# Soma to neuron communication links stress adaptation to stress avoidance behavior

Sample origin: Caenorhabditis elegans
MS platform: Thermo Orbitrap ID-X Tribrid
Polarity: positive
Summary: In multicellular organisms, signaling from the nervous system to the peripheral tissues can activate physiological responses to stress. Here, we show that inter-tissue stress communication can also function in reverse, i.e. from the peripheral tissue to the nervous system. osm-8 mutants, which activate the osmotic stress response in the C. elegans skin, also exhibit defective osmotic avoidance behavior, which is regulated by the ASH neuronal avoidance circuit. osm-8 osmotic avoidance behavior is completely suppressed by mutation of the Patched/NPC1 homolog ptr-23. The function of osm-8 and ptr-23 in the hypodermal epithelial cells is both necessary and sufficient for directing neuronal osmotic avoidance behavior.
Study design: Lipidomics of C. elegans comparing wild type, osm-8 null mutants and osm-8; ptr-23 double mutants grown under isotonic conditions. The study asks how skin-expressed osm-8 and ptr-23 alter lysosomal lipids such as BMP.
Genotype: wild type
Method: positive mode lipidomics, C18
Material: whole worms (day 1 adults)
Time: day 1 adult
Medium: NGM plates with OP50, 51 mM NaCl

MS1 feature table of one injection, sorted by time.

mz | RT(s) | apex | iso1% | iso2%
798.6017 | 889 | 2.7e5 | 65 | -
497.4564 | 891 | 1.9e6 | 31 | -
511.5083 | 891 | 1.6e6 | 28 | -
686.6292 | 891 | 1.0e6 | 48 | -
514.4828 | 891 | 9.0e5 | 32 | -
742.5743 | 891 | 7.7e5 | 48 | -
542.5142 | 891 | 7.4e5 | 38 | -
838.6308 | 891 | 6.2e5 | - | -
663.5533 | 891 | 5.2e5 | - | -
690.5427 | 891 | 5.1e5 | 45 | -
641.5718 | 891 | 3.0e5 | - | -
519.4382 | 891 | 2.7e5 | - | -
433.4767 | 891 | 1.9e5 | - | -
770.6053 | 892 | 1.8e6 | 45 | -
624.5925 | 892 | 2.0e5 | 58 | -
1455.1596 | 894 | 2.3e6 | 92 | 50
706.5379 | 894 | 6.9e5 | 45 | -
1477.1420 | 894 | 5.7e5 | 86 | 44
747.6370 | 894 | 3.7e5 | 55 | -
1332.0761 | 895 | 1.7e6 | 82 | 33
728.6398 | 895 | 1.1e6 | 53 | -
714.6245 | 895 | 8.5e5 | 51 | -
405.4453 | 895 | 8.2e5 | - | -
465.4666 | 895 | 5.4e5 | - | -
693.5065 | 895 | 4.9e5 | 39 | -
676.5274 | 895 | 4.8e5 | - | -
712.6083 | 895 | 3.0e5 | - | -
726.6242 | 895 | 2.6e5 | - | -
1371.1033 | 895 | 2.5e5 | - | -
759.5728 | 897 | 2.3e6 | - | -
796.6208 | 897 | 1.2e6 | 47 | 27
807.6219 | 897 | 6.4e5 | 61 | 11
1387.0971 | 897 | 6.3e5 | 74 | -
804.6920 | 897 | 5.3e5 | - | -
1464.0992 | 897 | 4.1e5 | 93 | 62
1449.1106 | 897 | 3.7e5 | - | -
657.6026 | 897 | 3.7e5 | - | -
1443.1583 | 897 | 2.5e5 | 94 | -
1490.1114 | 897 | 2.1e5 | 118 | 52
700.5683 | 897 | 1.9e5 | - | -
789.6475 | 898 | 1.8e6 | 51 | 17
790.5957 | 898 | 1.6e6 | 40 | 13
787.6654 | 898 | 1.4e6 | 52 | 14
525.5604 | 898 | 8.6e5 | 37 | -
778.5953 | 898 | 7.8e5 | 44 | -
813.6195 | 898 | 5.6e5 | - | -
537.5352 | 898 | 5.3e5 | - | -
489.5393 | 898 | 5.3e5 | 38 | -
422.3992 | 898 | 5.0e5 | 33 | -
835.6535 | 898 | 4.0e5 | 66 | -
754.5366 | 898 | 3.3e5 | 50 | -
608.5247 | 898 | 3.0e5 | 27 | -
832.7233 | 898 | 2.8e5 | 55 | -
809.6475 | 898 | 2.8e5 | - | -
1418.1483 | 898 | 2.4e5 | - | -
850.6318 | 900 | 9.1e5 | 52 | -
406.2435 | 900 | 3.6e5 | 23 | -
1460.1058 | 900 | 3.4e5 | 95 | 37
662.5725 | 900 | 3.2e5 | - | -
376.2329 | 900 | 2.9e5 | - | -
404.2642 | 900 | 2.7e5 | - | -
582.5933 | 900 | 2.5e5 | - | -
634.5406 | 901 | 2.2e6 | 38 | 10
740.5589 | 901 | 1.1e6 | 49 | -
750.5403 | 901 | 2.1e5 | - | -
674.5715 | 903 | 5.5e5 | 39 | -
777.6475 | 903 | 2.8e5 | 57 | -
614.5719 | 903 | 2.4e5 | - | -
759.6829 | 903 | 1.9e5 | - | -
844.6534 | 904 | 8.8e5 | 54 | -
781.6190 | 904 | 7.2e5 | 51 | 19
808.5830 | 904 | 6.3e5 | 47 | -
651.4960 | 904 | 3.0e5 | 46 | -
817.6915 | 904 | 2.6e5 | 50 | -
1491.1841 | 904 | 2.5e5 | 67 | -
792.5513 | 904 | 2.3e5 | - | -
831.6579 | 904 | 2.0e5 | 61 | -
884.6848 | 906 | 9.9e5 | 58 | 21
848.6135 | 906 | 7.7e5 | 55 | -
810.6364 | 906 | 7.1e5 | - | -
663.4536 | 906 | 6.5e5 | 40 | 15
596.5249 | 906 | 6.5e5 | 41 | -
872.6841 | 906 | 6.1e5 | - | -
672.6137 | 906 | 6.0e5 | 37 | -
721.5072 | 906 | 3.0e5 | 44 | -
367.3359 | 907 | 4.4e5 | 28 | -
838.6317 | 909 | 1.7e6 | 56 | 15
708.5115 | 909 | 4.3e5 | 43 | 17
813.6409 | 909 | 2.6e5 | - | -
478.3891 | 909 | 2.6e5 | - | -
448.2904 | 909 | 2.3e5 | - | -
750.5585 | 909 | 2.3e5 | - | -
374.2537 | 909 | 2.0e5 | - | -
436.3421 | 910 | 9.3e5 | 29 | -
774.5408 | 910 | 4.0e5 | - | -
346.2224 | 910 | 3.7e5 | 16 | -
413.2662 | 910 | 3.4e5 | - | -
364.2330 | 910 | 3.3e5 | - | -
420.2592 | 910 | 2.9e5 | - | -
390.2487 | 910 | 2.9e5 | - | -
